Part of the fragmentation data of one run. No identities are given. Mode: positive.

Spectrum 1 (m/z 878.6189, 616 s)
very strong [50-100%] at m/z 264.2694,518.4899,536.5030.
strong [20-50%] at m/z 184.0728,265.2738,519.4957,537.5046,699.5545.
medium [5-20%] at m/z 91.0412,272.2585,282.2785,283.1590,327.2291,506.4922,507.4975,538.4968,698.5605,700.5648,860.6257,861.5944,862.5925,875.6758.

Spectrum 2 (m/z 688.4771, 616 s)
very strong [50-100%] at m/z 184.0742,688.4742.
medium [5-20%] at m/z 251.0915,308.1516,309.1492,516.3184,576.3421,628.4504,629.4497,632.4509,686.4587.
weak [0-5%] at m/z 197.1632,233.1563,251.1446,253.1055,271.1193,285.1051,288.1386,321.0974,517.3326,572.3884,685.5673.

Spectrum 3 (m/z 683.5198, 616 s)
very strong [50-100%] at m/z 308.1470.
strong [20-50%] at m/z 244.1393,309.1550.
medium [5-20%] at m/z 105.0683,158.0837,184.0711,216.1351,246.1449,262.1404,263.1562,272.1303,280.1711,288.1182,289.1192,290.1404,291.1360,306.1340,306.3123,318.2005,364.2100,382.2243,681.5645.

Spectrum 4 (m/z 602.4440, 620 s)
very strong [50-100%] at m/z 602.4370.
strong [20-50%] at m/z 490.3146,600.4213.
medium [5-20%] at m/z 179.1161,187.1034,193.0562,199.1042,225.0750,227.0910,234.1723,335.1789,376.1718,444.3101,488.3004,492.3238,599.4680.
weak [0-5%] at m/z 197.0790,207.0596,220.1437,455.3353,487.3007,491.3362.

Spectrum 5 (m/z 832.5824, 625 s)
very strong [50-100%] at m/z 184.0727,832.5907.
strong [20-50%] at m/z 649.5208,650.5225,773.5063.
medium [5-20%] at m/z 86.0987,146.9795,295.1733,341.3232,385.2677,547.4678,629.5395,651.5346,764.5551,768.5527,771.4958,774.4995,774.5708,775.5087,775.5591,776.5835,830.5988.

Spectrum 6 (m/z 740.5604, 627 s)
very strong [50-100%] at m/z 184.0732.
strong [20-50%] at m/z 740.5629.
weak [0-5%] at m/z 146.9819,185.0758,361.2712,603.5352,681.4839.

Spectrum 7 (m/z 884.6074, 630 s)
very strong [50-100%] at m/z 884.6035.
weak [0-5%] at m/z 139.1501,175.1486,184.0700,333.2404,337.1318,366.2315,375.1715,432.2919,506.3610,738.5359,783.5828,805.5662,806.5737,816.5646.

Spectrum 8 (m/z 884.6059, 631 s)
very strong [50-100%] at m/z 884.6033.
weak [0-5%] at m/z 184.0742,241.1574,241.1844,281.1931,291.1533,303.1604,309.2115,399.1768,403.2116,450.2727,697.6993,805.5723,825.5264,827.5634,881.9999,882.5759.

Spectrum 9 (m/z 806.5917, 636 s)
very strong [50-100%] at m/z 184.0723.
medium [5-20%] at m/z 146.9818,625.5095,749.5099.
weak [0-5%] at m/z 603.5222,750.5109.

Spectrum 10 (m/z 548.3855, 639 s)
very strong [50-100%] at m/z 363.1726.
strong [20-50%] at m/z 307.1153,364.1814,419.2323,475.2893.
medium [5-20%] at m/z 122.0690,175.0195,231.1177,236.1421,245.1430,251.0459,251.0725,308.1191,363.2666,376.3967,476.2990,501.4631,545.4438,545.5046,546.4020.

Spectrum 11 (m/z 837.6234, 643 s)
very strong [50-100%] at m/z 184.0722.
medium [5-20%] at m/z 146.9813,165.1281,185.0723,281.1650,651.5311,652.5174,653.5391,654.5673,701.5319,768.6938,774.4988,775.5162,776.5385,777.5656,778.5491,797.5530,833.5840,834.5889,835.5723,835.6634,837.6245.

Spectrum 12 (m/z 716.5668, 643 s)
very strong [50-100%] at m/z 184.0734.
strong [20-50%] at m/z 264.2678.
medium [5-20%] at m/z 265.2719,282.2771,506.4961,518.4920,519.4962,536.5008,577.5147,714.5486.
weak [0-5%] at m/z 125.0026,252.2683,272.2584,521.5056,537.5048,578.5258,713.5474.

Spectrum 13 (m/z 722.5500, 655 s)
very strong [50-100%] at m/z 722.5516.
strong [20-50%] at m/z 184.0728.
weak [0-5%] at m/z 124.9986,185.0769,186.0767,720.5903.

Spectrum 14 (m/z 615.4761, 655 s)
very strong [50-100%] at m/z 177.0869.
strong [20-50%] at m/z 193.1183,309.2013,337.2321.
medium [5-20%] at m/z 121.0631,178.0900,221.1168,338.2301,353.2629,469.3480,470.3542,497.3734.
weak [0-5%] at m/z 111.0425,223.0646,237.1536,251.2603,313.2657,354.2771,355.2505,357.2431,598.4664,613.4495.

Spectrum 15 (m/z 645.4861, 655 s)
very strong [50-100%] at m/z 177.0877,264.2676.
strong [20-50%] at m/z 178.0929,193.1166,262.2523,265.1779,309.2036,337.2350.
medium [5-20%] at m/z 249.1424,250.2522,252.2682,263.2604,265.2708,280.2679,282.2777,286.1384,304.1620,378.2264,406.2197,425.3185,469.3491,643.5308.

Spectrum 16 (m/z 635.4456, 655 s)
very strong [50-100%] at m/z 635.4479.
strong [20-50%] at m/z 633.4187.
medium [5-20%] at m/z 133.0868,141.0909,142.0557,169.0465,185.0710,222.1587,279.1836,283.2613,297.1486,305.2228,411.1883,452.2252,454.4328,521.3104,523.3224.
weak [0-5%] at m/z 269.2532,273.1427.

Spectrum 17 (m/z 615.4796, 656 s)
very strong [50-100%] at m/z 177.0884.
strong [20-50%] at m/z 193.1196.
medium [5-20%] at m/z 178.0884,309.2032,337.2348,338.2319,381.2615,469.3523,470.3508,497.3810.
weak [0-5%] at m/z 169.0485,194.1222,265.1784,327.1492,498.3834,612.4558.

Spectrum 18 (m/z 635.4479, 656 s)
very strong [50-100%] at m/z 635.4484.
strong [20-50%] at m/z 523.3202.
medium [5-20%] at m/z 291.1133,521.3051,524.3276,524.3718,633.4309.
weak [0-5%] at m/z 149.0545,191.1013,197.0820,241.0746,266.3061,267.3036,287.2000,335.1038,339.2780,407.2352,411.1956,522.3044,525.3162,579.3868,633.5037.

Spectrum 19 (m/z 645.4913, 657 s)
very strong [50-100%] at m/z 177.0885,264.2668.
strong [20-50%] at m/z 262.2511,286.1399,337.2314,378.2218,406.2212.
medium [5-20%] at m/z 91.0531,193.1209,245.1110,250.2489,252.2720,253.1403,265.2756,266.2702,280.2666,281.2168,282.2712,309.1971,322.1675,327.2976,643.5130.

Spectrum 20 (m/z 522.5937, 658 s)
very strong [50-100%] at m/z 522.5975.
medium [5-20%] at m/z 171.0620,193.0221,226.2191,250.2647,254.2926,290.1946,297.3322,298.3448,299.2747,311.1462,349.0918,349.2140,410.2478,520.3672,520.5898.

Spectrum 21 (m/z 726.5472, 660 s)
very strong [50-100%] at m/z 336.1398,337.2737,339.2879,723.5591.
strong [20-50%] at m/z 184.0723,228.0953,390.2857,585.5103,666.5294,722.5548.
medium [5-20%] at m/z 164.0084,292.2966,316.1254,318.1339,337.1472,392.2083,392.2894,512.3677,587.5412,681.4841,682.4798,724.5588.

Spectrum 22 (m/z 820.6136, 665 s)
very strong [50-100%] at m/z 184.0722.
medium [5-20%] at m/z 146.9808,185.0734,186.0772,759.5265,760.5524,761.5364,761.6528,763.5627,816.5667,817.5926,818.6144,820.6101.
weak [0-5%] at m/z 120.9679,193.1069,427.3516,635.5371,641.4976,679.5536,757.5112,760.6093,817.5370.

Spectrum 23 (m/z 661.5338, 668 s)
very strong [50-100%] at m/z 550.3769,661.5400.
strong [20-50%] at m/z 110.1049,149.1326,186.1197,195.0943,197.0201,277.1836,336.1738,337.1568,383.3163,384.3186,473.4121,551.3745,615.4857.
medium [5-20%] at m/z 239.2362,319.2604,405.2914,477.3132,546.4239,550.5107,591.4474.

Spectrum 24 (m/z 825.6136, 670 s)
very strong [50-100%] at m/z 184.0739.
medium [5-20%] at m/z 334.1645,350.1622,352.1787,697.5004,756.5504,822.6398,825.6117.
weak [0-5%] at m/z 185.0797,227.1464,261.1431,332.1505,353.1690,354.1797,764.5618,821.5327,823.6550.

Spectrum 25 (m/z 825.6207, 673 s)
very strong [50-100%] at m/z 184.0734.
strong [20-50%] at m/z 334.1632,352.1720.
medium [5-20%] at m/z 185.0741,332.1494,335.1672,756.5556.
weak [0-5%] at m/z 279.1154,295.1111,306.1713,316.1438,336.1840,350.1538,353.1747,464.2915,770.5562,821.5317,822.5239,823.5371.

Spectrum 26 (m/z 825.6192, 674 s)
very strong [50-100%] at m/z 184.0731.
strong [20-50%] at m/z 352.1754.
medium [5-20%] at m/z 185.0824,288.1740,334.1668,353.1722,464.2929,465.2984,573.4857,756.5491,823.5432,823.6493.
weak [0-5%] at m/z 98.0629,335.1864,351.1658,354.1956,370.1863,394.1823,482.2972,697.4882,822.5364,822.6584.

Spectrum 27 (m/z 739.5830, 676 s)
very strong [50-100%] at m/z 184.0727.
strong [20-50%] at m/z 308.1515,737.4799.
medium [5-20%] at m/z 185.0787,186.0948,306.1324,309.1509,681.5018,684.5082,736.5762.
weak [0-5%] at m/z 187.0853,239.0920,251.0952,280.1590,291.1397,438.2853,537.5299,670.5665,683.4977,684.5540,735.5931,736.4885.

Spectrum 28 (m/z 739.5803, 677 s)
very strong [50-100%] at m/z 184.0730,308.1486,737.4749.
medium [5-20%] at m/z 185.0797,186.0787,306.1350,309.1547,326.1562,681.4811,683.4984,736.5797.
weak [0-5%] at m/z 146.9794,164.0114,272.1285,280.1552,290.1399,307.1160,324.1405,424.2686,682.5016,697.4884,735.5629.

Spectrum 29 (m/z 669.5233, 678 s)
very strong [50-100%] at m/z 669.5197.
strong [20-50%] at m/z 311.2931,339.2274,507.4140,507.4482.
medium [5-20%] at m/z 93.0670,123.0817,171.0166,178.1336,182.0831,231.0134,283.2635,299.0731,312.2947,340.2258,409.2264,415.2250,416.2242,508.4315,533.4734,602.4881,652.5501.

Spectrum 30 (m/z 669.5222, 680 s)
very strong [50-100%] at m/z 669.5229.
strong [20-50%] at m/z 339.2233,507.4092.
medium [5-20%] at m/z 107.0817,124.9968,197.0077,207.1053,211.0000,211.0618,212.9877,229.2036,232.9896,235.1246,284.2671,311.2950,340.2250,507.5464,508.4265,585.4608,651.5261,653.4978.
weak [0-5%] at m/z 584.4406.

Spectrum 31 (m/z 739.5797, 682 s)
very strong [50-100%] at m/z 184.0736,308.1471.
medium [5-20%] at m/z 185.0766,186.0797,251.0976,280.1546,290.1358,306.1242,309.1566,326.1585,681.4750,683.4980,737.4759.
weak [0-5%] at m/z 262.1414,288.1219,324.1385,537.5255,575.4332,735.5792,736.5658.

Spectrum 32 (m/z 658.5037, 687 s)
very strong [50-100%] at m/z 658.4984.
strong [20-50%] at m/z 656.4844.
medium [5-20%] at m/z 225.0780,432.2390,544.3604,546.3846.
weak [0-5%] at m/z 123.0466,123.1214,181.0906,209.0841,227.0932,227.2085,278.1330,283.1385,306.2451,320.1027,416.2458,422.2669,433.2295,435.2422,545.3580,656.5841.

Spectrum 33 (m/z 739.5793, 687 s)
very strong [50-100%] at m/z 184.0742.
strong [20-50%] at m/z 185.0777,308.1491.
medium [5-20%] at m/z 186.0784,187.0816,290.1374,309.1488,537.5358,575.4226,576.4366,683.5033,736.5760,737.5875.
weak [0-5%] at m/z 86.0982,146.9849,235.1354,272.1248,326.1581,441.2636,498.3488,681.4874,694.5159.

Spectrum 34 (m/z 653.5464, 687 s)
very strong [50-100%] at m/z 264.1208.
strong [20-50%] at m/z 262.1084,265.1305,282.1338,544.3580.
medium [5-20%] at m/z 165.0916,190.1230,192.1384,218.1160,220.0997,225.0761,236.1292,238.1038,246.1138,263.1081,266.1265,280.1219,281.1235,283.1324,380.3218,545.3605,594.5093.

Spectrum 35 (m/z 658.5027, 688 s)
very strong [50-100%] at m/z 658.5021.
strong [20-50%] at m/z 544.3558,656.4865.
medium [5-20%] at m/z 207.0685,225.0737,434.2552,545.3698,546.3752,547.3903.
weak [0-5%] at m/z 134.1026,155.1078,179.0729,221.1145,388.2468,432.2388,433.2292,544.4351,549.3429,550.3410,655.5001,655.5597,656.6118.

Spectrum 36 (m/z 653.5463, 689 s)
very strong [50-100%] at m/z 264.1223.
strong [20-50%] at m/z 282.1345.
medium [5-20%] at m/z 150.0935,163.1125,190.1267,192.1353,218.1246,220.0951,225.0717,236.1302,237.1314,262.1094,263.1064,265.1284,280.1129,388.2557,544.3584.
weak [0-5%] at m/z 168.1027,208.1373,311.2946,414.2321,544.4207.

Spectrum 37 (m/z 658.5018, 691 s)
very strong [50-100%] at m/z 658.5013.
strong [20-50%] at m/z 546.3752.
medium [5-20%] at m/z 434.2552,547.3831.
weak [0-5%] at m/z 107.0902,181.0784,225.0766,227.0898,264.1240,264.2617,265.1219,266.1949,270.2227,283.1398,322.1275,416.2425,433.2397,435.2558,546.4705,549.1135,655.4888,656.4885.

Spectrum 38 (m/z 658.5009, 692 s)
very strong [50-100%] at m/z 658.5023.
strong [20-50%] at m/z 546.3728.
medium [5-20%] at m/z 434.2489,547.3773.
weak [0-5%] at m/z 137.0786,152.0969,153.0941,163.1109,168.1134,177.0902,179.0728,218.1208,225.0741,227.1008,265.1278,295.1447,383.3102,389.2733,416.2366,435.2631,549.3438,655.4857.

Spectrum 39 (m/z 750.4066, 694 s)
very strong [50-100%] at m/z 709.3783.
strong [20-50%] at m/z 184.0740,710.3834,711.3784.
medium [5-20%] at m/z 712.3798.
weak [0-5%] at m/z 185.0777,361.2736,748.5300.

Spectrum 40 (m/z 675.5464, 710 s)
very strong [50-100%] at m/z 184.0747.
medium [5-20%] at m/z 177.0895,182.0764,185.0950,189.1104,193.1211,337.2346,338.2399,341.2910,391.2422,457.1743,501.4706,673.5151.

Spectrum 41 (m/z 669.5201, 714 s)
very strong [50-100%] at m/z 507.4182,669.5226.
strong [20-50%] at m/z 339.2315.
medium [5-20%] at m/z 137.1033,177.0908,223.0884,234.0171,267.0891,283.2582,311.2932,312.3051,340.2219,340.2621,351.2046,374.2915,417.2211,509.4142,540.3058,653.4840,666.6460,667.5015,667.5685.

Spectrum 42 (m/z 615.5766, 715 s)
very strong [50-100%] at m/z 615.5749.
medium [5-20%] at m/z 124.0870,149.0909,166.0919,193.0838,203.1055,211.0957,253.1387,279.1076,309.1639,367.1774,393.2870,465.3907,553.2772.

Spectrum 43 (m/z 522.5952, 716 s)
very strong [50-100%] at m/z 522.5920.
medium [5-20%] at m/z 96.0791,111.0771,184.0714,238.2428,250.2400,250.2666,254.2431,256.2954,264.2737,291.1627,305.2423,327.1747,423.4263,465.2485,507.4102,520.7331.
weak [0-5%] at m/z 271.3159,282.3108,520.5892.

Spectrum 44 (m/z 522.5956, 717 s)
very strong [50-100%] at m/z 522.5931.
medium [5-20%] at m/z 109.0965,250.2459,255.1205,264.2739,271.3170,330.1875,505.4540.

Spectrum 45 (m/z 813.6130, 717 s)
very strong [50-100%] at m/z 184.0728.
strong [20-50%] at m/z 146.9803,627.5319,751.5191,753.5360,810.5841.
medium [5-20%] at m/z 87.1019,184.1200,186.0763,573.4870,605.5588,606.5594,629.5396,750.5062,752.5100,754.5433,756.5444,757.5456,759.5325,809.5815,811.5835,813.6096.

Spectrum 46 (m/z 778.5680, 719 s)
very strong [50-100%] at m/z 146.9826,184.0726,577.5195,599.5009,723.4973.
strong [20-50%] at m/z 164.0101,775.5461,776.5562.
medium [5-20%] at m/z 91.0502,285.0926,308.2965,389.3075,429.0808,467.2531,578.5232,601.4282,636.5380,639.5760,721.5261,732.5045,733.5045,778.5620.

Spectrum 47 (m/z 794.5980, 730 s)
very strong [50-100%] at m/z 184.0737.
medium [5-20%] at m/z 146.9820,185.0771,609.5325,733.5190,734.5092,735.5269,792.5859,794.5991.
weak [0-5%] at m/z 587.5451,588.5417,589.5474,736.5344,737.5420,790.6365.

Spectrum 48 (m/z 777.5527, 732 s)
very strong [50-100%] at m/z 164.0110,184.0729,775.5391.
strong [20-50%] at m/z 731.4943,732.4990,733.5044,774.5573,777.5513.
medium [5-20%] at m/z 95.0860,146.9844,185.0712,252.1297,355.0852,361.2739,427.2633,504.3431,577.5234,599.5020,633.5324,634.5188,709.5153,723.4931.

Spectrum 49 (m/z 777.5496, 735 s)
very strong [50-100%] at m/z 164.0072,184.0727,775.5425,777.5468.
strong [20-50%] at m/z 146.9815,185.0801,307.2990,599.5021,731.4987,732.4928,733.5089,774.5471.
medium [5-20%] at m/z 186.0790,292.2909,361.2733,361.3123,389.3016,441.2475,463.2211,633.5143,634.5218,687.5302.

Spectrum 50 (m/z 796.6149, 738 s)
very strong [50-100%] at m/z 184.0719.
strong [20-50%] at m/z 735.5261,794.5992.
medium [5-20%] at m/z 81.0717,146.9793,164.0089,185.0780,587.5388,588.5500,589.5657,734.5149,736.5331,782.5780,792.5940,793.5800,793.6373,796.6146.
weak [0-5%] at m/z 567.7036,632.6058,733.5168,757.4896,794.5110.

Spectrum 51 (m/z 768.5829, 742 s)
very strong [50-100%] at m/z 184.0735.
medium [5-20%] at m/z 146.9814,147.9873,164.0066,707.5040,708.4977,709.5117,766.5676,768.5846.
weak [0-5%] at m/z 185.0726,350.1946,424.2819,561.5198,563.5334,629.5490,697.4906,710.5139,711.5130.

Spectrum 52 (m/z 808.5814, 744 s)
very strong [50-100%] at m/z 146.9815,184.0734,749.5038,808.5782.
strong [20-50%] at m/z 603.5359,625.5215,627.5282,750.5068,751.5211,753.5541.
medium [5-20%] at m/z 164.9906,165.0055,467.2562,604.5446,605.5569,607.5561,626.5305,629.5466,638.4453,747.4880,752.5403,806.6608.

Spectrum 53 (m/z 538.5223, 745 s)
very strong [50-100%] at m/z 264.2681.
strong [20-50%] at m/z 265.2719,282.2779.
medium [5-20%] at m/z 252.2649,311.2966,520.5287,536.6076.
weak [0-5%] at m/z 167.0637,207.0975,251.1277,255.1177,278.1908,281.2619,281.2905,283.2862,299.3008,300.3060,410.2577,452.3302,522.5120.

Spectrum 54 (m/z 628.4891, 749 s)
very strong [50-100%] at m/z 560.5005.
strong [20-50%] at m/z 561.5043.
medium [5-20%] at m/z 264.2669,411.3482,562.5088.
weak [0-5%] at m/z 153.0959,183.1733,193.1902,266.3143,305.0253,439.3755.

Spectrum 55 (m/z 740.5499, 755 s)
very strong [50-100%] at m/z 184.0721.
medium [5-20%] at m/z 146.9819,164.0109,185.0767,265.2436,279.1488,279.2651,361.2710,392.2596,535.5120,603.5270,670.5988,681.4767,683.4992,740.5410.
weak [0-5%] at m/z 113.0975,146.0218,185.1283,559.5034,600.4976,682.4854,697.5526.

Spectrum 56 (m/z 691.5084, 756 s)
very strong [50-100%] at m/z 689.4906,691.5073.
medium [5-20%] at m/z 184.0686,323.2203,383.3351,439.2924,466.2430,561.3517,577.3652,579.3776,643.5887,688.5545,689.5670.
weak [0-5%] at m/z 109.0998,120.0522,212.1520,275.1403,311.3052,322.2026,354.1343,521.2971,688.4536.

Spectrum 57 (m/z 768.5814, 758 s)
very strong [50-100%] at m/z 184.0721.
medium [5-20%] at m/z 146.9816,164.0107,185.0778,561.5228,563.5383,583.5098,627.5343,707.5009,708.5007,709.5146,766.5760,768.5704.
weak [0-5%] at m/z 137.1358,279.2670,424.2703,625.5193,629.5485,723.4946.

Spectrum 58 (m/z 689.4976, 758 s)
very strong [50-100%] at m/z 689.4960.
strong [20-50%] at m/z 577.3672.
medium [5-20%] at m/z 179.0723,184.0737,195.0698,221.0407,223.0657,241.0693,259.1340,277.1554,292.1347,317.2052,318.2135,353.1162,403.2963,442.3867,465.2377,578.3669,579.3860,579.4206,686.5791,687.5131.

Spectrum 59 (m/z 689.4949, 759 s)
very strong [50-100%] at m/z 689.4933.
strong [20-50%] at m/z 317.2059,577.3702,686.5569.
medium [5-20%] at m/z 124.0859,179.0669,241.0687,260.0778,318.1997,465.2470,578.3698,659.4149,687.5511.
weak [0-5%] at m/z 140.0790,267.1170,295.1187,315.1487,369.3409,383.3172,397.1288,521.4684,534.3745.

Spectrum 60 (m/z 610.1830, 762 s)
very strong [50-100%] at m/z 239.0930,299.0632,355.0690.
strong [20-50%] at m/z 240.0944,267.0019,281.0494,285.0086,356.0716,357.0660,418.9962.
medium [5-20%] at m/z 167.0576,225.0410,267.9940,282.0493,300.0586,301.0614,344.9827,345.9768,359.0316,400.9843,401.9735,421.0018.

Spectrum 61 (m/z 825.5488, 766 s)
very strong [50-100%] at m/z 184.0726.
strong [20-50%] at m/z 756.5532,757.5599.
medium [5-20%] at m/z 120.9673,125.0243,146.9800,157.1208,162.9558,164.0040,186.0802,323.1814,339.1486,385.2639,496.2551,573.4803,697.4822,698.4706,823.5350,823.6368.
weak [0-5%] at m/z 178.1191,551.4959,586.4891.

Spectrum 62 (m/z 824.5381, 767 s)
very strong [50-100%] at m/z 184.0732.
strong [20-50%] at m/z 756.5523,757.5525.
medium [5-20%] at m/z 104.1080,146.9814,162.9609,164.0118,185.0782,491.2917,573.4875,652.5416,690.5405,697.4781,756.6064,758.5701,759.5047,761.5479,810.5906,820.5997,821.6052,822.5471,822.6494.

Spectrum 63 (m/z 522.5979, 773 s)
very strong [50-100%] at m/z 522.5960.
strong [20-50%] at m/z 266.2819.
medium [5-20%] at m/z 121.1052,143.1046,191.0748,208.9806,257.2746,264.2601,267.2791,268.2695,272.1618,283.1072,285.3245,322.8010,403.3189,403.3478,504.5141,519.2664.
weak [0-5%] at m/z 252.1254,255.1159,284.3323,477.5370.

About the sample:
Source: Homo sapiens
Acquired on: maXis
Clinical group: cystic fibrosis
Extract: ethyl acetate and methanol
Material: sputum
Method: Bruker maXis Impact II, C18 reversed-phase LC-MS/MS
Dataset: Longitudinal CF Sputum Samples
Tags: Cystic Fibrosis
Repository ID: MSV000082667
